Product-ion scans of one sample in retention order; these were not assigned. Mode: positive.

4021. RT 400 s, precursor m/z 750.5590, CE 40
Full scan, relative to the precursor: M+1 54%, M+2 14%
(88.113,100)

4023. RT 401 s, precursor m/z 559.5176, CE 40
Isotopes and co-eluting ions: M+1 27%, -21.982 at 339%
(559.520,100)
(301.777,13)
(59.062,12)
(110.147,10)

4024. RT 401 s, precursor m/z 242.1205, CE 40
(242.121,100)
(106.066,63)
(196.078,8)
(231.927,5)

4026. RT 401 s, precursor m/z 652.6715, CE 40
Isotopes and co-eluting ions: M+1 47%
(88.113,100)
(282.279,2)
(310.311,2)
(565.567,2)

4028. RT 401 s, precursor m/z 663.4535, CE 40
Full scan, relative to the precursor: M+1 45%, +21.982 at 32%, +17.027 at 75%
(327.078,100)
(439.204,80)
(551.329,76)
(383.141,72)
(57.071,62)
(495.267,60)
(607.392,60)
(251.047,18)
(663.453,15)
(147.117,7)
(91.055,7)
(301.804,4)
(233.037,4)
(153.071,3)
(307.108,3)
(119.086,2)
(105.071,2)
(102.129,2)
(216.037,2)

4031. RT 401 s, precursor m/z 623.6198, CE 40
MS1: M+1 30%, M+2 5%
(59.061,100)

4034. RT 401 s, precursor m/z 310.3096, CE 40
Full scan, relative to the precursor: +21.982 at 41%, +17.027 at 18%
(310.310,100)
(57.071,5)
(301.807,5)
(59.050,5)

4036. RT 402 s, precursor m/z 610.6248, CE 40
(282.279,100)
(310.311,98)
(565.568,47)
(281.295,24)
(309.327,22)
(299.305,17)
(327.338,16)
(57.071,9)
(301.776,6)
(71.087,5)
(95.086,5)
(282.315,4)
(81.070,4)
(310.269,4)
(83.086,4)
(311.259,3)
(575.504,3)
(67.055,3)
(368.316,3)
(69.071,3)
(54.899,3)
(334.040,3)

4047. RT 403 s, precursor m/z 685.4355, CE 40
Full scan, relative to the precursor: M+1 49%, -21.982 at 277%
(685.436,100)
(301.784,31)
(591.129,9)
(386.881,8)
(470.464,8)
(634.434,8)
(239.998,7)
(228.905,7)
(227.872,7)
(130.064,7)

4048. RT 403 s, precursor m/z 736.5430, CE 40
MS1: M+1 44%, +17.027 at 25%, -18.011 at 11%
(74.097,100)
(301.800,5)
(88.113,5)
(57.071,5)
(439.203,4)
(327.078,4)
(495.267,3)
(607.382,3)
(392.087,3)
(369.784,2)

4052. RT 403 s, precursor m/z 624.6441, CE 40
(59.061,100)
(88.113,43)
(282.279,16)
(310.310,14)
(565.567,8)
(60.065,5)
(281.295,3)
(309.327,2)
(327.337,2)
(301.809,2)

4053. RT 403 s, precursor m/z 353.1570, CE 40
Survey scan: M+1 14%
(353.157,100)
(301.797,13)
(80.949,8)
(183.174,5)
(102.130,4)

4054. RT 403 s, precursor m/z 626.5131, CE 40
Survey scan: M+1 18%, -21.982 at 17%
(88.113,100)
(301.793,65)
(59.061,63)
(584.752,56)
(293.229,45)
(79.004,39)
(426.167,39)
(67.039,34)

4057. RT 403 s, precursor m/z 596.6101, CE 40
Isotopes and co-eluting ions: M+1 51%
(59.061,100)
(282.279,90)
(301.774,52)
(310.311,50)
(301.812,50)
(102.128,45)
(88.113,37)
(565.568,35)
(128.860,29)
(279.783,26)
(465.684,25)
(495.062,23)
(86.022,23)

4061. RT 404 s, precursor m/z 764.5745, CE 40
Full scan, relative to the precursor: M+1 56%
(102.128,100)
(60.082,8)

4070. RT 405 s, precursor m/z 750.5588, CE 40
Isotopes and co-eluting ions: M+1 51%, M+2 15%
(88.113,100)

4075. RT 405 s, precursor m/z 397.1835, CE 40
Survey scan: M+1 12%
(397.183,100)
(301.795,8)
(136.278,6)
(78.803,6)
(51.433,6)
(109.481,6)
(250.691,5)
(250.624,5)
(94.675,5)
(59.111,5)
(91.498,5)

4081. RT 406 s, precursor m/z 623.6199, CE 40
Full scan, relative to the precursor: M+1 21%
(59.061,100)
(301.796,7)
(367.884,2)

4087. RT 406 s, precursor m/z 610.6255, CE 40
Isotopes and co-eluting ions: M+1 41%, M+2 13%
(282.281,100)
(310.311,66)
(309.326,24)
(565.568,24)
(301.802,24)
(575.500,23)
(281.297,20)
(69.071,16)
(506.478,16)
(102.129,16)
(358.874,15)
(95.087,15)
(198.960,14)
(471.039,13)

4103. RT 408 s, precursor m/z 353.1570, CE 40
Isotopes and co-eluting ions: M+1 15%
(353.158,100)
(301.814,6)
(301.778,6)
(154.123,5)
(195.217,4)
(223.834,4)
(250.752,3)
(121.860,3)

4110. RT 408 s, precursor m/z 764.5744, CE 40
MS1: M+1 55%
(102.128,100)
(60.082,9)

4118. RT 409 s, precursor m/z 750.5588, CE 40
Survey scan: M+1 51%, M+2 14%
(88.113,100)

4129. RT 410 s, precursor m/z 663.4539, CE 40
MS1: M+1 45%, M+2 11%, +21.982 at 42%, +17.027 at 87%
(327.079,100)
(439.204,75)
(383.141,71)
(551.330,64)
(495.267,57)
(607.392,55)
(57.071,52)
(251.048,16)
(663.460,13)
(147.118,6)
(301.809,6)
(91.055,4)
(233.037,3)
(327.034,3)
(551.233,3)
(102.128,3)
(476.666,2)
(356.778,2)
(59.061,2)
(105.071,2)
(153.071,2)
(307.107,2)

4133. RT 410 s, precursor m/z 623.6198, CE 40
(59.061,100)
(155.900,5)
(493.274,4)
(301.782,4)
(95.897,4)
(60.922,3)

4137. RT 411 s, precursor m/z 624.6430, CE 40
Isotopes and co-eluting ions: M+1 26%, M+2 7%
(88.113,100)
(59.061,37)
(282.280,10)
(296.839,5)
(301.787,5)
(139.976,4)
(60.065,4)
(190.871,4)

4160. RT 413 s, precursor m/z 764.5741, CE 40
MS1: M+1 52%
(102.128,100)
(60.082,9)

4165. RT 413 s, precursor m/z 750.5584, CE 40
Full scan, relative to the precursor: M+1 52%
(88.113,100)
(102.128,7)

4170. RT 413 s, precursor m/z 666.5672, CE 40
(102.128,100)
(60.082,7)
(177.091,5)
(88.113,4)
(237.113,4)
(57.071,4)
(165.055,3)
(301.795,3)
(310.311,2)
(565.564,2)
(195.102,2)

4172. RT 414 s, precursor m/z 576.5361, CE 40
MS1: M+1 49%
(88.113,100)
(301.786,26)
(102.129,22)

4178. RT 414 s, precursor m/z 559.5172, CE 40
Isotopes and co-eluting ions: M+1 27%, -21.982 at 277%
(559.518,100)
(301.786,9)
(294.261,6)
(326.277,6)

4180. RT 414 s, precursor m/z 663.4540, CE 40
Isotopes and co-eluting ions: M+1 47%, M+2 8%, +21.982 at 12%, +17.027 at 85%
(327.079,100)
(439.204,71)
(383.141,69)
(551.330,66)
(495.267,56)
(607.393,52)
(57.071,52)
(251.047,15)
(663.457,14)
(147.117,7)
(91.055,6)
(301.791,5)
(233.037,4)
(153.071,3)
(307.112,3)
(607.281,2)
(55.028,2)

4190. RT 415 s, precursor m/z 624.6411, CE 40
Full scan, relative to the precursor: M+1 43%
(88.113,100)
(59.061,9)
(301.793,9)
(282.279,4)
(55.958,3)
(86.886,3)
(550.261,3)

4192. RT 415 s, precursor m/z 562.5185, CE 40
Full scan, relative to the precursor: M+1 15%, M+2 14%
(88.113,100)
(74.097,98)
(301.784,42)
(80.949,30)
(139.953,24)
(68.992,22)

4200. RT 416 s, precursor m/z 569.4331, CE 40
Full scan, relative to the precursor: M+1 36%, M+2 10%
(301.772,100)
(301.817,77)
(106.934,23)

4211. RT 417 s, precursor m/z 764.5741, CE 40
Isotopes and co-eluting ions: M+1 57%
(102.128,100)
(60.082,9)

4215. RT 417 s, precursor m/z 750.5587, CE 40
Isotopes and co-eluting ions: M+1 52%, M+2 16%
(88.113,100)
(102.128,5)

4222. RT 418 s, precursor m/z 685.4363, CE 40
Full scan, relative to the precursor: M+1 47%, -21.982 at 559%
(685.435,100)
(301.808,15)
(301.776,9)
(537.696,9)
(461.138,9)
(389.695,8)
(255.207,8)
(64.986,8)
(150.037,7)

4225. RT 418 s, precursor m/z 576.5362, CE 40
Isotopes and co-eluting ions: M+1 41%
(102.129,100)
(88.113,88)
(301.774,45)
(301.814,44)
(549.141,28)

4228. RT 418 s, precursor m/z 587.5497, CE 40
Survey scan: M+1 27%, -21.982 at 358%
(587.552,100)
(301.791,21)
(484.207,11)
(59.061,11)
(102.129,11)
(111.021,9)
(423.720,9)

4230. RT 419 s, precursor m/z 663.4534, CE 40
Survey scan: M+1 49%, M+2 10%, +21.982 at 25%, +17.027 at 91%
(327.078,100)
(439.204,77)
(383.141,69)
(551.330,64)
(495.267,56)
(607.392,55)
(57.071,52)
(251.047,16)
(663.454,14)
(91.055,8)
(301.782,6)
(147.117,6)
(233.037,5)
(153.070,4)
(551.233,3)
(102.129,3)
(88.113,2)
(438.658,2)
(105.070,2)
(134.837,2)

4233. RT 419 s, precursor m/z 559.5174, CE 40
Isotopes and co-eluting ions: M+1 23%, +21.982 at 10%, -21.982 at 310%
(559.517,100)
(301.799,16)
(433.902,13)
(59.587,10)
(82.205,9)
(161.500,9)
(101.332,9)
(67.447,9)

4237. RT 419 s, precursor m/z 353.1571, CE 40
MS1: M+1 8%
(353.158,100)
(301.790,20)
(80.949,9)
(154.123,8)

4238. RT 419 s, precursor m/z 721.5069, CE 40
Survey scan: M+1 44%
(59.061,100)
(301.788,3)
(529.059,2)
(163.953,2)

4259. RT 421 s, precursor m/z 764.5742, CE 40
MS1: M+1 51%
(102.128,100)
(60.082,9)

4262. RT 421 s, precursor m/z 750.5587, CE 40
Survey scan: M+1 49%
(88.113,100)

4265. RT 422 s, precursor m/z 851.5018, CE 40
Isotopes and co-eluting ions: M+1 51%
(95.086,100)
(81.071,91)
(69.071,84)
(97.102,63)
(71.086,57)
(83.086,55)
(301.794,54)
(67.055,48)
(477.464,45)
(74.097,45)
(459.457,45)
(109.102,44)
(495.475,39)
(304.668,37)
(525.407,35)
(106.048,34)
(156.042,31)

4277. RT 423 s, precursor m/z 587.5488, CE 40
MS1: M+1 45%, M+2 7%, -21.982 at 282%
(587.550,100)
(301.785,32)
(342.706,9)
(185.059,7)

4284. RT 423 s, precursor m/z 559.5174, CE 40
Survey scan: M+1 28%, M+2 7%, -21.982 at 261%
(559.518,100)
(301.806,14)
(301.772,14)
(107.072,12)

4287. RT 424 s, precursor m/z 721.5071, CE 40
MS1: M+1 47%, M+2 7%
(59.061,100)
(301.783,3)

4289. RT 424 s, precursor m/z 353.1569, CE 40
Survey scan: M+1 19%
(353.158,100)
(80.949,9)
(301.795,8)
(290.841,5)
(166.881,5)
(60.034,4)

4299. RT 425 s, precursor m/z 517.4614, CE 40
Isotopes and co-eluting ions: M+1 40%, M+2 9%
(517.463,100)
(265.179,24)
(219.175,17)
(57.071,11)
(250.157,7)
(235.134,6)
(149.097,5)
(205.158,4)
(419.237,3)
(186.940,2)
(301.778,2)
(87.110,2)

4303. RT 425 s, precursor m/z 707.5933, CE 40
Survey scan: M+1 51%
(59.061,100)
(301.807,9)
(102.129,5)
(301.765,4)

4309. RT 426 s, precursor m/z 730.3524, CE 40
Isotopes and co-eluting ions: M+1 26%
(730.356,100)
(193.182,23)
(88.113,21)
(213.164,21)
(68.029,20)
(51.896,17)

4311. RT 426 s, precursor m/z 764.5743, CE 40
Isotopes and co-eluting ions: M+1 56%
(102.128,100)
(60.082,9)

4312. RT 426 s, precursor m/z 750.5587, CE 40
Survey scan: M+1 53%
(88.113,100)

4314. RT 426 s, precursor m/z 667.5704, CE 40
(102.128,100)
(518.466,19)
(103.132,15)
(57.071,9)
(60.082,9)
(301.803,5)
(97.066,4)
(161.097,4)
(88.113,4)
(220.176,3)
(252.229,3)
(103.125,3)

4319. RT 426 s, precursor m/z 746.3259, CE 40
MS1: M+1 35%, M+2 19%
(301.790,100)
(627.788,56)
(346.839,53)
(215.811,51)
(268.803,51)
(71.939,48)
(197.952,47)
(211.924,46)

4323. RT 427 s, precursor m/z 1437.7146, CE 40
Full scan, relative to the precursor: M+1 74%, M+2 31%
(730.354,100)
(301.817,3)
(731.352,3)
(301.780,3)

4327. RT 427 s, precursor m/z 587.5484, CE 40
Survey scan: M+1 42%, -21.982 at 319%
(587.550,100)
(59.062,9)
(301.808,9)
(59.540,8)
(115.220,8)

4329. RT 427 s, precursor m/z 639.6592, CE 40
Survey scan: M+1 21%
(102.128,100)
(103.132,17)
(301.806,9)
(60.082,7)
(340.294,7)
(339.291,6)
(301.772,6)
(74.097,5)
(83.086,5)
(129.984,5)
(588.678,4)
(632.657,4)
(263.865,4)
(103.125,4)
(55.053,4)

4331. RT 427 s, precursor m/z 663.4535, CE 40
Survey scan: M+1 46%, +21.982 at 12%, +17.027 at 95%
(327.079,100)
(439.204,79)
(383.141,75)
(551.329,73)
(607.393,59)
(57.071,58)
(495.267,56)
(251.047,18)
(663.455,15)
(147.117,8)
(91.055,7)
(301.803,6)
(233.037,5)
(327.034,3)
(327.124,3)
(153.071,3)
(607.281,2)

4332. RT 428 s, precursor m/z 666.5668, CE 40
(102.128,100)
(60.082,8)
(517.463,6)
(161.097,5)
(57.071,4)
(301.794,2)

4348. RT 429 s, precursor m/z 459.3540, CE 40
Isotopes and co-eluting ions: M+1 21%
(59.061,100)
(301.808,15)
(88.113,7)
(158.827,5)
(248.955,5)
(354.305,5)
(102.127,5)
(80.948,5)
(121.051,4)

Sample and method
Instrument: Thermo Q Exactive HF hybrid Orbitrap
Run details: run type: blank
Data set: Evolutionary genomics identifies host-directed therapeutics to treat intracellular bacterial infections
